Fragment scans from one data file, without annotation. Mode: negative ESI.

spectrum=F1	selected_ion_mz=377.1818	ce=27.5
pic 50.871 / 9
pic 58.588 / 10
pic 58.609 / 10
pic 59.014 / 22
pic 68.478 / 11
pic 71.014 / 15
pic 92.195 / 23
pic 167.783 / 13
pic 377.181 / 100

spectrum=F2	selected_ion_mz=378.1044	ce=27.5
pic 61.988 / 100

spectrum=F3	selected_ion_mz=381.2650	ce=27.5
pic 59.014 / 100

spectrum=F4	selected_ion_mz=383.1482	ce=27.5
pic 59.014 / 44
pic 185.118 / 100
pic 383.147 / 5

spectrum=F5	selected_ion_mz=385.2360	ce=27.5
pic 59.014 / 22
pic 303.233 / 100
pic 385.236 / 64

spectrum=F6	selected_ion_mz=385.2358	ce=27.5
pic 59.014 / 15
pic 65.000 / 7
pic 303.233 / 100
pic 385.237 / 45

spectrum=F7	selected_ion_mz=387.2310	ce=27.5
pic 59.013 / 77
pic 88.892 / 68
pic 91.864 / 70
pic 99.087 / 100
pic 140.834 / 71
pic 148.047 / 72
pic 283.256 / 90

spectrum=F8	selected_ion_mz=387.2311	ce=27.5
pic 59.014 / 74
pic 86.888 / 71
pic 99.977 / 85
pic 140.891 / 86
pic 141.018 / 100
pic 186.774 / 87
pic 255.158 / 80

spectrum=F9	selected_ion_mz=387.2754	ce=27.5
pic 59.014 / 100
pic 253.217 / 11

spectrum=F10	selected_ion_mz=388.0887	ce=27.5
pic 61.988 / 100

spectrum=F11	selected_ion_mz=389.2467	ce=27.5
pic 51.113 / 69
pic 59.014 / 100
pic 71.459 / 78
pic 74.219 / 84
pic 87.039 / 90
pic 112.472 / 90
pic 128.497 / 91
pic 372.855 / 97

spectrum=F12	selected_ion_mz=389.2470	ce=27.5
pic 85.951 / 79
pic 86.037 / 65
pic 97.974 / 79
pic 171.963 / 83
pic 219.159 / 100
pic 261.773 / 75

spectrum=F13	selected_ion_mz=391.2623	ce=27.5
pic 59.014 / 93
pic 77.960 / 48
pic 133.971 / 53
pic 182.784 / 54
pic 189.868 / 50
pic 191.785 / 57
pic 255.234 / 100

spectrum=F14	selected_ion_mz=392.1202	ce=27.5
pic 61.988 / 100

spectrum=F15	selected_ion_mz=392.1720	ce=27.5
pic 61.988 / 100

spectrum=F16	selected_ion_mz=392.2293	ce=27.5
pic 61.988 / 100

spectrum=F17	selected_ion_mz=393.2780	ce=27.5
pic 76.932 / 76
pic 99.910 / 100
pic 312.189 / 90
pic 372.753 / 82

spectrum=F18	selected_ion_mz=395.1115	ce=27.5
pic 56.061 / 11
pic 59.014 / 27
pic 79.332 / 11
pic 79.635 / 13
pic 383.574 / 13
pic 395.111 / 100

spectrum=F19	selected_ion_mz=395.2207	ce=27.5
pic 349.239 / 5
pic 351.254 / 100

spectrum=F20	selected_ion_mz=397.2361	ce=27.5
pic 53.154 / 43
pic 57.446 / 43
pic 80.089 / 46
pic 104.528 / 49
pic 143.448 / 51
pic 160.698 / 52
pic 191.530 / 45
pic 277.263 / 58
pic 397.232 / 100

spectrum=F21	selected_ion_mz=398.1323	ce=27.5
pic 99.926 / 58
pic 115.921 / 11
pic 116.928 / 9
pic 118.900 / 81
pic 135.903 / 22
pic 279.233 / 8
pic 362.157 / 9
pic 398.132 / 100

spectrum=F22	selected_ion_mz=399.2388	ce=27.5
pic 57.034 / 4
pic 59.014 / 93
pic 71.014 / 100
pic 73.029 / 27
pic 75.009 / 4
pic 83.014 / 8
pic 85.029 / 40
pic 87.009 / 4
pic 89.024 / 52
pic 95.014 / 8
pic 99.009 / 7
pic 101.024 / 77
pic 113.024 / 39
pic 119.035 / 8
pic 128.941 / 5
pic 161.046 / 37
pic 295.226 / 5
pic 301.119 / 6
pic 367.212 / 9
pic 399.236 / 63

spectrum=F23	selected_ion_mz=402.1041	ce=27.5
pic 61.988 / 100

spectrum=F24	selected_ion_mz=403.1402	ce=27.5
pic 59.014 / 24
pic 71.014 / 5
pic 73.029 / 9
pic 109.029 / 10
pic 111.046 / 5
pic 115.004 / 5
pic 123.009 / 5
pic 125.024 / 100
pic 137.025 / 31
pic 139.040 / 27
pic 164.012 / 5
pic 165.019 / 31
pic 167.035 / 30
pic 175.025 / 19
pic 177.019 / 4
pic 177.056 / 9
pic 178.028 / 21
pic 179.035 / 23
pic 179.071 / 5
pic 193.050 / 24
pic 203.034 / 5
pic 209.046 / 8
pic 219.066 / 38
pic 221.045 / 18
pic 261.077 / 9
pic 305.067 / 94
pic 359.114 / 15
pic 403.143 / 85

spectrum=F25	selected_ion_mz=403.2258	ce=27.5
pic 59.014 / 72
pic 67.961 / 50
pic 152.996 / 100
pic 336.748 / 57

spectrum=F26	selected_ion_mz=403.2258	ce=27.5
pic 58.984 / 77
pic 231.115 / 84
pic 259.210 / 86
pic 273.760 / 88
pic 345.344 / 100
pic 353.311 / 93

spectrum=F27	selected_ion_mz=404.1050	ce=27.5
pic 61.988 / 100

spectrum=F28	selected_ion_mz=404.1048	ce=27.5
pic 61.988 / 100

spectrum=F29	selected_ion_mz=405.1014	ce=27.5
pic 191.056 / 100
pic 405.102 / 39

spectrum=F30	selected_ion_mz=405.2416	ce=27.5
pic 70.769 / 79
pic 73.970 / 76
pic 80.894 / 80
pic 120.791 / 81
pic 194.495 / 82
pic 252.296 / 84
pic 264.528 / 100

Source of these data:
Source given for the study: Taxus wallichiana var. chinensis
MS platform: Q Exactive
Dataset: Reference metabolome of Taxus wallichiana var. chinensis, several tissues, redundant spectra removed
